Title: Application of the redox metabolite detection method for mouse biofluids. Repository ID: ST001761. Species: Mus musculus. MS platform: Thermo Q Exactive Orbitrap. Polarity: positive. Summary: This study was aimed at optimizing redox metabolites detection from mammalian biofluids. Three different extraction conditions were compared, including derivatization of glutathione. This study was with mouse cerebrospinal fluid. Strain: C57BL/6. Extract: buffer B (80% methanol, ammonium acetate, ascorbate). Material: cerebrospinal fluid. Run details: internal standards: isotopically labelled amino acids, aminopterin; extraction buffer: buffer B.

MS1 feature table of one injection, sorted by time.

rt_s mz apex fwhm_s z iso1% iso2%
621 312.167 2.2e4 13 - - -
621 120.089 1.8e4 18 - - -
624 293.009 5.7e4 13 - - -
624 251.041 5.2e4 13 - - -
624 185.153 2.6e4 18 - - -
624 215.164 2.2e4 18 - - -
624 183.101 1.9e4 11 - - -
624 163.112 1.5e4 11 - - -
626 350.928 2.4e4 13 - - -
626 300.921 2.0e4 18 - - -
626 273.023 2.0e4 9 - - -
626 252.159 1.9e4 9 - - -
626 299.121 1.8e4 9 - - -
626 182.024 1.8e4 9 - - -
628 482.404 3.4e4 55 - - -
628 380.241 3.2e4 105 - - -
628 248.042 3.2e4 11 - - -
628 180.159 2.3e4 35 - - -
628 278.268 2.2e4 15 - - -
628 188.129 2.2e4 11 - - -
628 118.068 2.1e4 57 - - -
628 230.066 2.1e4 15 - - -
628 438.939 2.1e4 18 - - -
628 189.148 2.0e4 15 - - -
628 121.101 1.8e4 13 - - -
628 145.170 1.7e4 11 - - -
628 239.128 1.6e4 11 - - -
630 172.980 7.7e4 20 - - -
630 252.009 5.9e4 15 - - -
630 210.022 4.5e4 18 - - -
630 279.974 4.1e4 15 - - -
630 266.946 3.0e4 15 - - -
630 262.962 2.8e4 18 - - -
630 238.956 2.7e4 22 - - -
630 180.044 2.5e4 55 - - -
630 193.122 2.4e4 22 - - -
630 131.085 2.3e4 28 - - -
630 252.123 2.1e4 20 - - -
630 448.349 2.1e4 15 - - -
630 118.065 2.0e4 15 - - -
630 197.008 1.7e4 11 - - -
630 284.944 1.7e4 11 - - -
630 116.002 1.5e4 9 - - -
630 230.998 1.5e4 9 - - -
632 444.957 6.4e4 15 - - -
632 416.958 4.2e4 20 - - -
632 273.990 3.8e4 15 - - -
632 452.002 3.6e4 13 - - -
632 203.988 3.4e4 18 - - -
632 147.998 3.0e4 15 - - -
632 293.084 2.8e4 11 - - -
632 166.972 2.6e4 26 - - -
632 181.122 2.2e4 18 - - -
632 332.998 2.1e4 18 - - -
632 111.055 2.0e4 9 - - -
632 245.044 1.9e4 9 - - -
632 74.060 1.7e4 11 - - -
632 128.071 1.7e4 15 - - -
635 278.940 5.2e4 20 - - -
635 466.939 4.0e4 13 - - -
635 226.000 3.7e4 20 - - -
635 142.026 3.7e4 15 - - -
635 435.300 3.3e4 31 - - -
635 327.252 2.9e4 24 - - -
635 284.956 2.9e4 15 - - -
635 415.042 2.8e4 28 - - -
635 488.357 2.7e4 33 - - -
635 227.034 2.7e4 18 - - -
635 219.983 2.3e4 13 - - -
635 159.149 2.0e4 13 - - -
635 424.362 1.8e4 28 - - -
635 182.009 1.5e4 11 - - -
635 140.959 1.4e4 13 - - -
637 179.064 3.6e4 110 - - -
637 164.008 3.3e4 11 - - -
637 168.123 3.0e4 72 - - -
637 250.051 2.4e4 31 - - -
639 214.954 4.2e4 11 - - -
639 142.969 3.5e4 22 - - -
639 192.138 2.7e4 20 - - -
639 186.185 2.3e4 28 - - -
639 185.153 1.8e4 9 - - -
639 136.076 1.5e4 9 - - -
641 120.987 6.6e4 13 - - -
641 98.984 3.6e4 55 - - -
641 685.201 2.9e4 55 - - -
641 138.055 2.5e4 46 - - -
641 172.097 2.3e4 81 - - -
641 139.075 2.0e4 13 - - -
641 240.142 1.9e4 24 - - -
641 87.044 1.9e4 9 - - -
641 227.200 1.9e4 9 - - -
641 230.139 1.8e4 11 - - -
641 182.024 1.8e4 9 - - -
643 452.986 6.5e4 22 - - -
643 203.052 3.5e4 11 - - -
643 192.972 3.5e4 11 - - -
643 178.993 3.4e4 15 - - -
643 446.969 2.8e4 15 - - -
643 198.001 2.8e4 24 - - -
643 220.925 2.5e4 11 - - -
643 203.143 2.1e4 9 - - -
643 185.117 2.1e4 31 - - -
645 246.060 3.3e4 22 - - -
645 474.968 2.6e4 13 - - -
645 118.086 2.4e4 22 - - -
645 437.345 2.3e4 11 - - -
645 335.073 2.2e4 13 - - -
645 142.086 2.0e4 35 - - -
645 168.138 1.8e4 15 - - -
648 233.113 5.9e4 13 - - -
648 498.960 5.8e4 24 - - -
648 294.007 4.7e4 33 - - -
648 759.219 2.9e4 85 - - -
648 111.117 2.5e4 35 - - -
648 188.129 2.2e4 9 - - -
648 154.086 2.2e4 26 - - -
648 196.105 2.1e4 11 - - -
648 526.960 2.0e4 31 - - -
648 580.323 1.4e4 9 - - -
650 257.044 4.4e4 35 - - -
650 290.948 3.6e4 33 - - -
650 240.032 3.3e4 42 - - -
650 144.102 3.0e4 15 - - -
650 182.012 2.9e4 18 - - -
650 465.376 2.5e4 33 - - -
650 664.461 2.2e4 11 - - -
650 691.004 2.1e4 11 - - -
650 355.970 2.0e4 9 - - -
650 74.060 2.0e4 13 - - -
652 461.001 6.0e4 15 - - -
652 728.965 4.6e4 15 - - -
652 200.040 4.5e4 24 - - -
652 329.028 3.5e4 18 - - -
652 241.067 3.3e4 20 - - -
652 712.997 3.1e4 18 - - -
652 136.062 2.8e4 20 - - -
652 434.944 2.7e4 15 - - -
652 574.955 2.4e4 13 - - -
652 750.946 2.2e4 13 - - -
652 307.025 1.9e4 9 - - -
652 436.932 1.9e4 22 - - -
652 200.201 1.9e4 18 - - -
652 596.938 1.8e4 9 - - -
654 130.050 8.2e4 53 - - -
654 454.998 7.7e4 15 - - -
654 216.018 7.5e4 31 - - -
654 706.983 5.6e4 11 - - -
654 196.982 4.3e4 33 - - -
654 734.980 4.1e4 15 - - -
654 372.951 3.9e4 39 - - -
654 165.051 3.4e4 44 - - -
654 74.097 3.4e4 15 - - -
654 246.985 3.3e4 13 - - -
654 383.013 3.3e4 15 - - -
654 469.000 2.6e4 9 - - -
654 535.264 2.5e4 9 - - -
654 180.110 2.2e4 15 - - -
654 311.028 2.1e4 9 - - -
656 356.966 4.6e4 35 - - -
656 490.982 3.4e4 18 - - -
656 438.378 3.2e4 13 - - -
656 192.138 3.0e4 53 - - -
656 573.491 2.9e4 33 - - -
656 169.086 2.8e4 18 - - -
656 126.055 2.7e4 53 - - -
656 408.272 2.5e4 35 - - -
656 226.097 2.5e4 64 - - -
656 600.519 2.5e4 24 - - -
656 240.142 2.5e4 42 - - -
656 164.136 2.4e4 70 - - -
656 278.989 2.3e4 11 - - -
656 289.273 2.2e4 11 - - -
656 362.211 2.1e4 11 - - -
656 166.046 2.0e4 31 - - -
656 389.017 1.9e4 13 - - -
656 180.087 1.8e4 9 - - -
656 143.082 1.6e4 15 - - -
656 189.123 1.6e4 11 - - -
656 183.138 1.6e4 11 - - -
656 448.349 1.5e4 9 - - -
659 309.984 6.6e4 39 - - -
659 308.950 5.2e4 44 - - -
659 351.066 4.9e4 13 - - -
659 198.027 2.6e4 11 - - -
659 444.331 2.0e4 9 - - -
659 177.112 1.9e4 13 - - -
659 132.102 1.8e4 11 - - -
659 140.118 1.7e4 33 - - -
661 490.123 6.6e4 18 - - -
661 452.002 3.4e4 13 - - -
661 445.985 2.7e4 11 - - -
661 136.062 2.4e4 20 - - -
661 115.123 1.7e4 9 - - -
661 198.112 1.5e4 15 - - -
663 177.051 6.4e4 15 - - -
663 243.980 3.7e4 13 - - -
663 90.091 3.2e4 35 - - -
663 252.123 2.3e4 13 - - -
663 261.120 2.0e4 28 - - -
663 221.074 2.0e4 15 - - -
663 250.050 1.9e4 11 - - -
663 137.025 1.8e4 18 - - -
663 664.461 1.8e4 9 - - -
663 136.076 1.7e4 13 - - -
663 329.059 1.6e4 9 - - -
665 253.179 3.0e4 116 - - -
665 166.064 2.9e4 15 - - -
665 332.998 2.7e4 35 - - -
665 512.105 2.6e4 13 - - -
665 268.190 2.5e4 81 - - -
665 251.046 2.0e4 44 - - -
665 159.065 1.9e4 22 - - -
665 305.268 1.9e4 11 - - -
665 180.159 1.7e4 9 - - -
665 167.154 1.6e4 24 - - -
667 465.376 2.8e4 22 - - -
667 138.055 2.4e4 96 - - -
667 117.102 2.3e4 9 - - -
667 158.117 2.0e4 13 - - -
667 217.107 2.0e4 37 - - -
667 247.226 1.9e4 20 - - -
667 120.089 1.8e4 18 - - -
667 183.138 1.7e4 9 - - -
667 163.112 1.6e4 33 - - -
667 212.164 1.5e4 26 - - -
670 291.129 7.0e4 15 - - -
670 492.404 3.2e4 99 - - -
670 137.984 2.4e4 9 - - -
670 314.967 2.2e4 22 - - -
670 157.086 2.0e4 20 - - -
670 317.149 1.6e4 9 - - -
670 372.940 1.5e4 22 - - -
672 292.972 3.2e4 35 - - -
672 296.956 3.2e4 20 - - -
672 322.294 2.6e4 64 - - -
672 148.025 2.5e4 53 - - -
672 305.097 2.5e4 9 - - -
672 521.380 2.4e4 26 - - -
672 175.112 2.4e4 37 - - -
672 330.932 2.3e4 18 - - -
672 297.960 2.2e4 15 - - -
672 350.326 2.1e4 31 - - -
672 129.091 2.0e4 28 - - -
672 79.021 1.9e4 37 - - -
672 251.070 1.9e4 11 - - -
672 178.123 1.9e4 11 - - -
672 128.071 1.6e4 42 - - -
672 394.933 1.5e4 11 - - -
674 229.235 3.2e4 28 - - -
674 155.118 2.5e4 20 - - -
674 181.122 2.5e4 37 - - -
674 225.196 2.2e4 37 - - -
674 173.165 2.1e4 46 - - -
674 304.899 1.6e4 13 - - -
674 126.066 1.5e4 9 - - -
676 202.990 3.5e4 31 - - -
676 118.086 1.7e4 9 - - -
676 169.086 1.7e4 9 - - -
676 111.055 1.6e4 11 - - -
678 236.113 2.8e4 165 - - -
678 380.938 2.5e4 18 - - -
678 427.094 2.5e4 9 - - -
678 142.969 2.4e4 24 - - -
678 205.154 2.1e4 11 - - -
678 435.300 2.0e4 15 - - -
681 186.959 3.6e4 13 - - -
681 237.196 3.4e4 39 - - -
681 185.153 3.1e4 20 - - -
681 223.063 2.7e4 57 - - -
681 180.044 2.6e4 9 - - -
681 121.040 2.4e4 61 - - -
681 164.977 2.1e4 11 - - -
681 126.091 1.8e4 9 - - -
681 760.218 1.8e4 46 - - -
681 250.050 1.7e4 15 - - -
681 121.101 1.6e4 18 - - -
681 832.236 1.6e4 9 - - -
683 186.912 2.6e4 28 - - -
683 241.154 2.6e4 37 - - -
683 196.105 2.3e4 9 - - -
683 203.006 2.1e4 28 - - -
683 138.091 1.9e4 42 - - -
683 448.349 1.8e4 26 - - -
683 202.933 1.5e4 11 - - -
685 374.903 2.9e4 35 - - -
685 217.950 2.4e4 39 - - -
685 251.070 1.7e4 22 - - -
685 449.366 1.5e4 11 - - -
685 239.932 1.5e4 9 - - -
687 164.930 6.7e4 37 - - -
687 234.917 6.0e4 26 - - -
687 203.223 3.3e4 31 - - -
687 268.893 3.1e4 26 - - -
687 274.910 2.9e4 15 - - -
687 136.062 2.6e4 20 - - -
687 166.071 2.6e4 18 - - -
687 664.461 2.5e4 35 - - -
687 226.936 2.5e4 15 - - -
687 708.487 2.3e4 13 - - -
687 488.357 2.1e4 22 - - -
687 350.326 2.0e4 11 - - -
687 557.245 2.0e4 11 - - -
687 305.268 1.8e4 9 - - -
687 220.920 1.6e4 11 - - -
687 218.895 1.5e4 11 - - -
687 166.107 1.5e4 11 - - -
687 221.138 1.5e4 9 - - -
689 351.066 4.2e4 13 - - -
689 125.038 2.9e4 37 - - -
689 218.984 2.3e4 42 - - -
689 322.909 1.9e4 26 - - -
689 180.087 1.9e4 11 - - -
689 200.201 1.8e4 24 - - -
689 130.933 1.8e4 18 - - -
691 123.080 2.5e4 37 - - -
691 149.056 2.2e4 20 - - -
691 213.185 1.9e4 18 - - -
691 304.899 1.8e4 13 - - -
691 138.091 1.8e4 11 - - -
691 118.086 1.8e4 28 - - -
691 424.362 1.6e4 9 - - -
691 415.042 1.5e4 15 - - -
694 265.111 3.6e4 28 - - -
694 220.925 3.1e4 44 - - -
694 116.053 2.8e4 37 - - -
694 296.888 2.4e4 15 - - -
694 118.068 2.3e4 22 - - -
694 183.138 2.0e4 13 - - -
694 165.091 1.8e4 11 - - -
694 150.091 1.7e4 11 - - -
694 151.075 1.6e4 13 - - -
694 144.102 1.6e4 13 - - -
696 196.941 5.7e4 18 - - -
696 190.924 4.4e4 18 - - -
696 214.939 3.1e4 18 - - -
696 382.035 2.6e4 15 - - -
696 322.295 2.3e4 28 - - -
696 189.148 2.3e4 94 - - -
696 197.017 2.3e4 13 - - -
696 686.199 2.1e4 18 - - -
696 169.086 1.9e4 13 - - -
696 297.959 1.9e4 11 - - -
696 535.264 1.7e4 11 - - -
696 137.096 1.7e4 24 - - -
696 157.086 1.6e4 18 - - -
696 247.226 1.5e4 26 - - -
698 217.007 7.9e4 15 - - -
698 231.950 4.4e4 18 - - -
698 134.966 4.3e4 13 - - -
698 215.973 3.4e4 20 - - -
698 191.958 3.1e4 18 - - -
698 172.922 2.8e4 15 - - -
698 290.907 2.2e4 11 - - -
700 232.984 6.4e4 20 - - -
700 195.025 3.5e4 13 - - -
700 268.925 3.0e4 9 - - -
700 211.003 2.6e4 13 - - -
700 303.935 2.5e4 9 - - -
702 98.984 3.5e4 18 - - -
702 280.162 2.4e4 48 - - -
702 438.378 2.2e4 18 - - -
702 241.154 2.0e4 18 - - -
702 278.268 1.9e4 9 - - -
702 166.107 1.4e4 13 - - -
705 276.897 2.6e4 9 - - -
705 86.060 2.6e4 61 - - -
705 190.050 2.4e4 53 - - -
705 177.112 1.9e4 13 - - -
705 415.211 1.9e4 20 - - -
705 304.161 1.7e4 11 - - -
705 116.071 1.7e4 15 - - -
705 118.065 1.5e4 11 - - -
707 221.149 3.5e4 20 - - -
707 184.949 3.3e4 15 - - -
707 197.154 2.4e4 48 - - -
707 142.086 2.2e4 33 - - -
707 237.169 2.2e4 24 - - -
707 175.144 2.0e4 13 - - -
707 435.300 1.9e4 24 - - -
707 169.134 1.8e4 48 - - -
707 332.005 1.8e4 9 - - -
707 132.102 1.8e4 26 - - -
707 362.211 1.6e4 26 - - -
707 118.050 1.6e4 9 - - -
707 196.133 1.5e4 18 - - -
707 183.138 1.5e4 11 - - -
709 310.086 4.5e4 13 - - -
709 180.894 4.5e4 20 - - -
709 280.104 3.1e4 83 - - -
709 663.129 3.0e4 9 - - -
709 127.112 2.7e4 149 - - -
709 215.164 2.3e4 15 - - -
709 252.123 2.2e4 70 - - -
709 172.097 1.8e4 18 - - -
709 275.164 1.5e4 15 - - -
711 641.148 8.1e4 15 - - -
711 218.974 5.8e4 15 - - -
711 613.158 5.4e4 11 - - -
711 98.984 3.0e4 11 - - -
